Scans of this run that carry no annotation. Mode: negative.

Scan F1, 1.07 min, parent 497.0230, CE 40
155.001=22%;
155.027=7%;
171.977=100%;
177.017=23%;
181.089=12%;
203.010=29%;
213.006=10%;
214.985=26%;
238.994=65%;
278.991=15%;
288.022=11%;
288.984=40%;
290.056=30%;
293.000=37%;
339.949=11%;
353.212=6%;
403.913=15%;
442.026=19%;
451.019=75%;
451.090=7%;
465.044=64%;
465.093=6%

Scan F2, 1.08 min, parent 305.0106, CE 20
110.123=7%;
122.869=10%;
125.033=79%;
135.131=6%;
153.921=6%;
160.992=20%;
178.987=72%;
195.135=5%;
196.230=9%;
200.218=7%;
204.050=5%;
205.881=7%;
216.987=75%;
217.895=13%;
220.805=7%;
244.990=100%;
262.308=6%;
268.163=34%;
268.965=53%;
270.921=54%;
279.118=10%;
301.276=8%

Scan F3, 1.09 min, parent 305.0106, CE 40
108.882=8%;
109.970=8%;
113.035=85%;
125.162=17%;
129.006=6%;
131.995=12%;
147.064=7%;
154.989=100%;
184.881=6%;
185.155=7%;
191.953=11%;
205.956=42%;
205.975=11%;
216.829=16%;
233.770=7%;
251.911=5%;
256.011=5%;
260.021=6%;
265.097=6%;
268.941=67%;
275.292=10%;
293.876=7%

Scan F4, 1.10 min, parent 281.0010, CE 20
108.993=68%;
116.994=33%;
144.989=5%;
145.835=13%;
146.848=6%;
147.006=100%;
153.999=4%;
158.097=4%;
161.846=61%;
173.003=28%;
198.898=4%;
201.198=5%;
204.810=4%;
206.021=12%;
211.795=4%;
230.998=19%;
231.259=4%;
237.179=4%;
240.275=3%;
249.813=4%;
260.902=4%;
270.759=19%

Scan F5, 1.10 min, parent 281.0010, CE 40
101.864=5%;
104.878=10%;
113.028=9%;
114.080=11%;
114.996=100%;
117.108=5%;
126.983=9%;
142.162=6%;
144.845=6%;
148.992=6%;
149.906=7%;
156.964=9%;
179.060=12%;
196.988=6%;
211.842=5%;
218.234=5%;
221.104=11%;
237.822=13%;
249.056=7%;
256.006=7%;
266.985=11%;
274.923=10%

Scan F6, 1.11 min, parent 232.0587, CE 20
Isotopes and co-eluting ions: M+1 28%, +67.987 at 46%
101.920=5%;
103.053=100%;
107.905=4%;
114.020=8%;
119.950=6%;
132.000=5%;
147.046=81%;
147.857=94%;
153.912=4%;
157.998=5%;
161.120=5%;
164.070=40%;
168.170=5%;
171.872=5%;
173.851=6%;
175.837=5%;
190.851=7%;
194.898=7%;
210.845=7%;
221.274=4%;
221.942=4%;
223.259=5%

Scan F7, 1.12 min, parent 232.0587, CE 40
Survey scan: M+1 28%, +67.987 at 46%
100.883=27%;
102.855=8%;
103.053=38%;
110.061=11%;
112.950=8%;
140.885=20%;
144.958=28%;
150.161=28%;
155.803=19%;
160.036=11%;
164.876=49%;
170.176=12%;
177.872=12%;
182.868=14%;
193.217=14%;
195.016=11%;
196.996=10%;
202.088=11%;
207.132=100%;
223.062=9%;
224.928=14%;
225.802=12%

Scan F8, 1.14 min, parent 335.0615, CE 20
107.916=11%;
108.017=6%;
125.039=72%;
131.006=75%;
135.031=100%;
151.046=54%;
151.194=6%;
176.867=5%;
178.995=16%;
187.928=5%;
196.991=62%;
199.164=11%;
205.120=24%;
208.102=10%;
210.992=30%;
226.261=12%;
233.116=22%;
233.946=5%;
257.722=12%;
267.089=48%;
267.127=5%;
294.983=26%

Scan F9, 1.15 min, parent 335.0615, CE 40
108.021=21%;
128.068=8%;
133.014=32%;
134.015=10%;
135.032=100%;
145.940=3%;
152.909=3%;
153.021=3%;
157.844=3%;
190.204=3%

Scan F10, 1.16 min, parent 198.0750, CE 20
102.891=4%;
105.867=4%;
118.921=3%;
124.955=2%;
130.051=2%;
130.086=30%;
131.174=4%;
142.823=4%;
148.988=5%;
151.134=2%;
154.880=4%;
166.165=3%;
170.118=100%;
183.017=4%;
184.148=2%;
190.064=2%

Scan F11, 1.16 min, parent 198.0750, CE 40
109.057=100%;
111.044=76%;
114.065=59%;
122.954=71%;
126.863=35%;
130.015=59%;
133.849=35%;
134.115=54%;
154.970=35%;
157.845=30%;
160.020=69%;
166.971=37%;
175.049=54%;
175.784=36%;
178.977=65%;
183.913=29%

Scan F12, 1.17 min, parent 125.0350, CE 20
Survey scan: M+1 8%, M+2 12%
106.075=47%;
112.142=26%;
116.925=37%;
122.519=100%

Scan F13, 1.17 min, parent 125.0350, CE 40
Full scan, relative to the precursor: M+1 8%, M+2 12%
101.548=100%;
113.646=85%;
114.411=54%

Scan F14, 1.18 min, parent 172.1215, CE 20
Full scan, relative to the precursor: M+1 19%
107.081=49%;
108.917=2%;
117.963=3%;
127.879=6%;
130.059=6%;
150.097=3%;
151.879=3%;
168.911=2%;
172.121=100%

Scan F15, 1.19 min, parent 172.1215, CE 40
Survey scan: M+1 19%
108.086=81%;
109.842=86%;
110.892=64%;
115.033=43%;
122.154=100%;
140.049=100%;
141.059=50%;
143.027=50%;
149.919=36%;
150.827=51%;
151.840=36%;
158.825=100%

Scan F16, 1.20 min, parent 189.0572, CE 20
100.971=2%;
115.020=100%;
115.066=6%;
117.039=54%;
118.054=7%;
118.837=2%;
119.160=3%;
120.053=3%;
120.889=2%;
132.102=4%;
135.035=2%;
159.856=3%;
160.983=3%;
162.026=4%;
189.058=59%

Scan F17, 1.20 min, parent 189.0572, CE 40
104.846=28%;
107.090=20%;
121.122=32%;
148.877=24%;
152.063=100%;
167.070=24%;
169.044=20%

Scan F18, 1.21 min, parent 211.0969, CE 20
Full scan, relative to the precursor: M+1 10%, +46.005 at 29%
100.005=13%;
108.959=10%;
118.103=8%;
126.937=23%;
127.118=23%;
133.154=31%;
139.075=100%;
143.085=47%;
145.942=8%;
146.183=16%;
152.136=11%;
154.080=10%;
155.096=39%;
171.827=10%;
176.982=32%;
184.031=13%;
188.060=20%;
191.938=10%;
196.064=10%;
197.938=18%;
199.030=14%;
206.815=14%

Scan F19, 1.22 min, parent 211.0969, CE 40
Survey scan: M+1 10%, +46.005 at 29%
101.916=23%;
104.878=23%;
107.004=33%;
117.085=45%;
128.135=50%;
128.170=55%;
130.972=32%;
134.925=27%;
143.976=41%;
144.917=23%;
144.950=77%;
146.028=56%;
152.995=46%;
159.031=100%;
161.182=42%;
162.150=36%;
163.868=50%;
170.834=59%;
192.170=28%;
196.113=68%;
203.138=65%;
208.092=50%

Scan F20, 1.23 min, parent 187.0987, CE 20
115.022=100%;
119.022=5%;
120.992=18%;
125.095=8%;
142.815=4%;
163.148=2%

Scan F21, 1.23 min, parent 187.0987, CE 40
128.903=5%;
133.049=8%;
140.152=5%;
152.080=5%;
156.803=4%;
156.972=9%;
166.922=7%;
171.963=4%;
172.949=6%;
173.050=6%;
173.131=4%;
178.823=4%;
181.090=100%

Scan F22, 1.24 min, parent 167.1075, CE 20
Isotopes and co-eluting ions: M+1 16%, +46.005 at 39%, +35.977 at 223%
112.113=38%;
114.036=33%;
124.113=56%;
124.928=38%;
142.101=31%;
143.901=31%;
145.931=89%;
148.856=50%;
149.111=44%;
149.872=56%;
153.826=44%;
159.808=38%;
159.843=38%;
161.805=64%;
162.212=77%;
164.001=44%;
164.822=100%

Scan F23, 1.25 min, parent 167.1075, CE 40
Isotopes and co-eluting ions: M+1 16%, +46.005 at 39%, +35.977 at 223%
103.888=97%;
110.014=27%;
128.930=64%;
136.829=32%;
141.121=23%;
141.828=100%

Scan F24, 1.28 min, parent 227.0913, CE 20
102.120=3%;
112.130=5%;
113.894=3%;
115.933=4%;
122.846=5%;
122.982=3%;
124.110=36%;
124.148=5%;
135.034=8%;
138.064=7%;
138.829=5%;
139.113=100%;
140.993=42%;
168.056=4%;
169.818=5%;
173.100=5%;
174.889=8%;
200.898=6%;
201.826=4%;
202.860=5%;
207.025=35%;
211.143=4%

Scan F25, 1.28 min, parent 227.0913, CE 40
106.027=4%;
108.125=17%;
120.940=100%;
128.166=18%;
129.944=8%;
136.098=4%;
139.145=4%;
140.860=10%;
141.915=6%;
148.809=7%;
152.963=23%;
163.908=13%;
167.848=6%;
188.081=9%;
192.946=61%;
206.066=16%;
209.227=25%;
212.266=12%;
214.251=7%

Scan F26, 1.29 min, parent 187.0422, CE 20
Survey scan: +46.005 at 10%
115.020=100%;
115.055=3%;
115.079=9%;
115.133=20%;
156.120=4%;
181.811=3%

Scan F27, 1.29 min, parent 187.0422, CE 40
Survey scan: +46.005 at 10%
106.505=8%;
112.693=100%;
117.676=4%;
120.560=7%;
122.150=5%;
122.630=68%;
124.678=10%;
125.430=6%;
139.338=12%;
150.524=9%;
160.314=7%;
174.003=9%

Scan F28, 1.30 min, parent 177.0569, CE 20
106.046=8%;
113.845=8%;
122.885=11%;
125.843=8%;
127.071=11%;
130.015=14%;
132.081=11%;
137.986=14%;
139.843=24%;
142.919=11%;
143.061=16%;
145.071=9%;
145.112=100%;
147.181=12%;
155.183=12%;
156.055=18%;
164.131=8%;
165.161=8%;
172.118=28%

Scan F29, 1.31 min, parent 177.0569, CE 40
104.982=34%;
127.997=29%;
128.095=24%;
129.105=24%;
131.925=33%;
134.892=24%;
144.812=62%;
148.127=48%;
150.818=34%;
157.186=33%;
163.979=30%;
165.076=34%;
172.963=100%

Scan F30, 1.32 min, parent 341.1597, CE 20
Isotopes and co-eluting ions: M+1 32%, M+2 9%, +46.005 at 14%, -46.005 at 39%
113.017=100%;
113.047=7%;
118.994=68%;
144.073=43%;
156.994=5%;
162.970=5%;
183.134=74%;
185.865=10%;
189.878=5%;
198.996=47%;
206.986=68%;
207.009=39%;
217.009=62%;
229.055=48%;
229.105=7%;
235.173=39%;
236.994=45%;
237.028=34%;
238.069=5%;
252.984=56%;
279.159=20%;
283.187=7%

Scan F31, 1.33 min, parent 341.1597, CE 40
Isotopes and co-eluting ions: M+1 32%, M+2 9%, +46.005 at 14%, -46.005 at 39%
101.884=12%;
138.024=10%;
141.035=75%;
151.105=22%;
156.020=12%;
164.202=24%;
169.166=12%;
179.946=19%;
210.219=12%;
216.839=27%;
217.003=12%;
221.968=16%;
223.764=18%;
239.283=25%;
259.909=21%;
269.089=100%;
286.337=16%;
305.369=13%;
312.962=18%;
315.903=13%;
335.088=24%;
335.725=12%

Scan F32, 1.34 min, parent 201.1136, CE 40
102.891=71%;
133.021=48%;
134.884=54%;
136.147=100%;
161.854=38%;
171.016=38%;
171.107=38%;
176.881=77%;
177.128=43%;
180.828=46%;
182.041=71%;
185.970=61%;
194.980=93%;
196.113=61%

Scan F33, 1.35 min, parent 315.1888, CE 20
121.061=7%;
130.837=7%;
169.967=6%;
182.985=25%;
195.007=52%;
195.028=96%;
197.003=63%;
197.034=9%;
203.142=51%;
210.997=24%;
221.156=50%;
223.170=12%;
227.102=43%;
228.988=39%;
246.308=7%;
249.099=14%;
254.900=12%;
271.190=71%;
272.123=8%;
283.111=100%;
284.123=52%;
303.002=7%

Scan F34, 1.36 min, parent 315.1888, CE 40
114.997=45%;
140.993=100%;
146.106=10%;
175.986=44%;
185.998=17%;
189.207=7%;
209.841=6%;
221.151=66%;
223.779=12%;
226.837=6%;
230.285=7%;
234.243=7%;
264.989=32%;
266.718=7%;
267.082=39%;
268.085=41%;
277.065=15%;
282.738=84%;
297.025=12%;
297.894=9%;
298.699=7%;
298.867=10%

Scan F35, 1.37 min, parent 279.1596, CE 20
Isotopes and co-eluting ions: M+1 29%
104.921=4%;
106.041=100%;
106.082=6%;
108.991=4%;
114.887=5%;
133.005=7%;
134.086=6%;
136.015=75%;
155.011=8%;
183.818=4%;
195.801=8%;
196.181=5%;
209.902=5%;
211.173=6%;
231.000=40%;
237.249=6%;
242.104=5%;
247.084=4%;
248.266=5%;
257.197=5%;
266.741=6%;
277.297=5%

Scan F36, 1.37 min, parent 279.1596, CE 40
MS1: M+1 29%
104.116=7%;
110.024=5%;
122.134=5%;
127.988=5%;
148.187=7%;
148.870=13%;
160.904=5%;
174.030=5%;
182.201=5%;
185.089=5%;
186.046=100%;
195.233=5%;
195.902=7%;
201.170=12%;
209.112=20%;
239.299=6%;
239.880=12%;
241.995=16%;
243.919=7%;
253.763=6%;
268.168=6%;
271.217=5%

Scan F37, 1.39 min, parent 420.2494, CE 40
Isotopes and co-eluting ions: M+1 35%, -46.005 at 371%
143.069=12%;
146.988=15%;
164.994=3%;
204.114=5%;
230.012=7%;
232.114=6%;
232.983=12%;
260.803=5%;
277.008=3%;
286.979=7%;
289.174=14%;
316.162=10%;
360.883=2%;
374.246=100%;
405.078=8%;
414.500=4%

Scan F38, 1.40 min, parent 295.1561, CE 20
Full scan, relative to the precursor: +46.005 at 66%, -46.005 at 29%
121.984=2%;
137.025=38%;
149.850=4%;
162.908=4%;
163.180=5%;
164.197=8%;
166.100=39%;
166.124=4%;
183.136=15%;
192.247=10%;
194.095=100%;
219.262=5%;
221.192=3%;
224.758=2%;
225.055=3%;
233.154=9%;
235.128=6%;
238.788=4%;
254.984=20%;
261.306=3%;
268.231=4%;
287.928=2%

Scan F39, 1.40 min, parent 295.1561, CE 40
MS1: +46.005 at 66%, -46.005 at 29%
104.047=4%;
108.022=100%;
120.058=64%;
120.097=3%;
129.101=8%;
134.896=6%;
136.017=43%;
143.085=36%;
145.820=70%;
171.945=4%;
171.982=4%;
173.135=4%;
174.204=7%;
179.803=12%;
193.972=5%;
230.171=3%;
259.030=4%;
260.868=4%;
265.125=28%;
265.335=5%;
273.955=4%;
289.754=8%

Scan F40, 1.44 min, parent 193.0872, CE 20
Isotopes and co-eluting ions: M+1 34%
100.043=46%;
115.967=45%;
119.912=23%;
124.024=32%;
131.028=45%;
132.857=41%;
139.860=41%;
140.073=50%;
141.952=27%;
157.950=27%;
160.807=55%;
164.095=28%;
164.902=23%;
166.823=32%;
169.818=41%;
174.898=46%;
181.853=54%;
184.952=33%;
185.103=100%;
186.843=32%;
188.104=86%;
190.942=29%

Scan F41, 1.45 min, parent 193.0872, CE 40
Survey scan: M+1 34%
106.025=28%;
111.889=39%;
116.150=33%;
120.984=55%;
124.965=33%;
127.091=42%;
135.928=55%;
165.094=39%;
168.101=44%;
168.958=52%;
171.130=100%;
173.934=83%;
173.976=52%;
175.842=44%;
180.847=35%;
185.098=50%;
186.074=33%;
187.980=55%;
188.009=39%;
188.243=39%;
189.911=45%;
190.204=33%

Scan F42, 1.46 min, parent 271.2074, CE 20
100.883=3%;
111.066=9%;
122.042=6%;
126.969=5%;
152.952=2%;
173.883=5%;
174.191=3%;
180.033=6%;
184.777=4%;
200.062=6%;
209.189=100%;
217.951=3%;
220.035=6%;
230.838=6%;
238.761=8%;
248.107=6%;
252.193=2%;
253.182=23%;
254.090=4%;
257.202=5%;
258.145=3%;
266.968=5%

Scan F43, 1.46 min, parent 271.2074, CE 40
100.883=12%;
111.011=8%;
111.110=13%;
121.084=21%;
122.939=7%;
130.101=100%;
135.965=16%;
147.929=8%;
153.960=12%;
156.842=11%;
171.183=16%;
173.215=7%;
175.197=16%;
187.180=16%;
187.780=8%;
194.885=7%;
197.982=9%;
208.941=25%;
234.222=9%;
263.204=8%

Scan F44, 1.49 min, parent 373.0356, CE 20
107.051=12%;
111.100=31%;
113.061=13%;
129.050=57%;
147.077=41%;
183.138=29%;
208.971=70%;
228.985=31%;
246.994=52%;
266.981=100%;
272.990=42%;
277.801=10%;
284.997=21%;
292.982=27%;
302.817=10%;
321.214=16%;
327.287=54%;
332.979=18%;
337.230=10%;
340.976=71%;
355.279=37%;
357.011=51%

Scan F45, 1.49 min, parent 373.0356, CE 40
141.993=18%;
148.115=10%;
169.033=98%;
173.989=14%;
177.909=10%;
178.916=50%;
178.995=73%;
197.171=13%;
208.973=23%;
223.784=8%;
225.003=35%;
225.786=11%;
239.740=9%;
266.959=92%;
270.147=19%;
280.252=13%;
283.275=10%;
283.755=11%;
326.677=10%;
328.382=11%;
340.937=13%;
340.975=100%

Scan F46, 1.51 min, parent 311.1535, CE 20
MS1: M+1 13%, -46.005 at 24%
114.876=5%;
124.082=7%;
135.936=6%;
140.997=53%;
143.910=4%;
169.066=11%;
183.012=72%;
183.056=4%;
184.073=6%;
192.961=6%;
197.118=70%;
197.151=5%;
201.208=4%;
202.995=100%;
208.938=61%;
213.021=6%;
234.903=5%;
257.789=4%;
267.770=5%;
273.230=7%;
287.934=7%;
293.179=4%

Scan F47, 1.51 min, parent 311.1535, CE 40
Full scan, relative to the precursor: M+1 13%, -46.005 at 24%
101.132=5%;
124.963=7%;
127.134=5%;
142.998=7%;
146.045=4%;
151.849=6%;
160.966=9%;
167.066=83%;
168.213=8%;
183.013=100%;
196.819=5%;
200.155=7%;
206.800=6%;
206.889=9%;
215.249=8%;
220.861=8%;
224.190=8%;
249.867=6%;
258.767=5%;
281.697=7%;
289.103=4%;
294.353=7%

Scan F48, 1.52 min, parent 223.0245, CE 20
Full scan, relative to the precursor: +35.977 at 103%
116.146=13%;
122.912=32%;
124.843=12%;
128.103=24%;
136.939=9%;
141.869=13%;
144.891=19%;
149.010=100%;
153.951=7%;
165.962=21%;
175.119=16%;
179.950=19%;
180.954=13%;
181.961=22%;
184.904=12%;
190.837=10%;
195.904=12%;
200.081=12%;
201.964=15%;
203.232=99%;
215.030=18%;
218.167=12%

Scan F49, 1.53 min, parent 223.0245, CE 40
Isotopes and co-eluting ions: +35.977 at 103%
106.136=42%;
126.114=23%;
130.927=45%;
141.083=29%;
148.094=25%;
151.104=100%;
158.934=25%;
162.810=29%;
168.038=42%;
168.119=42%;
184.130=31%;
188.138=25%;
189.083=42%;
191.164=88%;
198.903=93%;
209.142=54%;
211.758=33%;
212.178=39%;
212.846=25%;
214.083=96%;
214.831=47%;
217.197=42%

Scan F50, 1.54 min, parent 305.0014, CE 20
106.089=12%;
125.002=41%;
154.059=5%;
156.986=34%;
178.996=30%;
188.820=8%;
196.152=5%;
215.270=6%;
222.128=8%;
242.266=7%;
243.169=92%;
250.781=5%;
252.996=5%;
256.083=8%;
257.950=5%;
260.257=100%;
264.780=6%;
265.051=22%;
265.133=20%;
269.325=5%;
283.228=5%;
295.182=7%

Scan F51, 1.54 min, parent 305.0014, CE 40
106.082=11%;
106.114=7%;
131.167=7%;
148.826=100%;
151.059=37%;
153.089=7%;
165.058=10%;
170.839=6%;
178.005=50%;
197.991=10%;
207.972=19%;
215.888=13%;
222.274=79%;
223.810=8%;
224.815=7%;
245.905=7%;
251.129=7%;
256.056=12%;
271.142=6%;
273.771=23%;
290.968=10%;
293.226=9%

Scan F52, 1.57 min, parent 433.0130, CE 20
134.001=21%;
156.872=20%;
168.927=22%;
204.991=63%;
213.793=11%;
225.008=93%;
238.994=33%;
240.981=58%;
263.018=12%;
269.016=25%;
272.811=21%;
293.004=21%;
293.298=9%;
297.151=39%;
308.969=15%;
330.992=80%;
353.015=100%;
369.748=18%;
375.290=13%;
390.000=10%;
392.982=58%;
393.789=13%

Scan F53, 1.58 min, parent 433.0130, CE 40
101.033=8%;
107.941=10%;
108.903=6%;
111.099=9%;
122.119=5%;
128.993=46%;
129.140=7%;
146.183=7%;
173.003=100%;
183.116=12%;
188.066=5%;
223.073=6%;
244.989=28%;
268.983=52%;
302.738=5%;
316.824=5%;
326.988=33%;
347.283=6%;
347.724=6%;
358.036=6%;
391.938=13%;
428.690=7%

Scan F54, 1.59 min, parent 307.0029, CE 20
111.992=8%;
112.153=4%;
128.943=9%;
131.004=5%;
139.002=100%;
171.007=15%;
173.847=5%;
177.047=6%;
181.127=5%;
198.978=83%;
199.006=11%;
204.989=40%;
225.953=4%;
245.284=4%;
246.981=68%;
247.112=4%;
251.729=5%;
280.019=87%;
284.001=5%;
286.991=21%;
287.038=4%;
303.731=5%

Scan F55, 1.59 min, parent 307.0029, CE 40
117.910=32%;
119.889=55%;
120.981=32%;
129.104=100%;
130.952=53%;
139.934=41%;
145.952=74%;
150.955=32%;
172.922=46%;
178.104=83%;
194.238=38%;
198.192=41%;
212.017=35%;
224.076=34%;
227.849=33%;
249.956=35%;
255.033=41%;
276.863=77%;
277.853=39%;
277.963=36%;
297.037=33%;
298.939=32%

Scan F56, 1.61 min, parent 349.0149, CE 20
108.879=10%;
130.993=100%;
132.990=81%;
145.818=9%;
163.210=7%;
166.859=8%;
173.133=18%;
183.781=13%;
185.932=7%;
197.000=67%;
197.029=7%;
205.084=50%;
239.762=7%;
241.941=7%;
243.181=11%;
247.817=7%;
260.997=55%;
269.055=51%;
269.987=50%;
305.145=24%;
306.994=10%;
313.941=6%

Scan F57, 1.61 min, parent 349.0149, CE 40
116.998=100%;
119.080=9%;
175.976=6%;
181.085=30%;
182.013=5%;
211.835=10%;
215.886=8%;
219.970=10%;
221.093=15%;
221.782=7%;
241.174=6%;
242.840=5%;
244.169=7%;
257.984=7%;
268.830=65%;
272.249=6%;
288.979=16%;
289.003=19%;
292.958=5%;
318.181=6%;
321.875=7%;
340.680=8%

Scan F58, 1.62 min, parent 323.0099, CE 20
104.849=42%;
106.032=12%;
110.854=7%;
113.080=7%;
134.824=7%;
159.905=16%;
170.902=7%;
178.995=12%;
185.164=7%;
214.995=55%;
226.089=11%;
234.980=100%;
238.144=20%;
240.845=9%;
257.856=7%;
258.772=8%;
263.983=15%;
275.090=10%;
286.136=7%;
289.062=7%;
299.872=13%;
302.995=8%

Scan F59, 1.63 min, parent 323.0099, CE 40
120.994=100%;
132.829=5%;
139.867=5%;
140.997=62%;
145.059=6%;
167.133=7%;
171.804=5%;
179.037=8%;
190.098=6%;
192.160=14%;
215.005=19%;
216.025=11%;
238.863=8%;
251.762=4%;
265.267=5%;
268.812=6%;
273.098=10%;
282.970=7%;
296.801=9%;
305.066=4%;
318.168=5%;
318.669=7%

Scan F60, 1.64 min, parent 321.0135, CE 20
122.981=4%;
125.020=34%;
125.045=6%;
127.922=5%;
138.982=4%;
152.879=5%;
154.137=5%;
161.002=100%;
166.823=6%;
192.991=84%;
197.063=4%;
216.988=44%;
222.912=5%;
228.740=5%;
234.861=4%;
241.958=7%;
250.715=5%;
270.805=4%;
287.091=5%;
288.902=4%;
293.185=6%;
299.126=5%

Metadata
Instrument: Agilent 6560 Ion Mobility
Run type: pooled QC
Method: negative mode, DDA, reversed phase lipidomics
Sample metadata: chromatography: Reversed phase; Thermo Hypersil GOLD aQ (100 x 2.1mm,1.9um); material: Kidney
Data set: Hypertonic stress promotes intracellular lipid accumulation via glutamine anaplerosis
Accession: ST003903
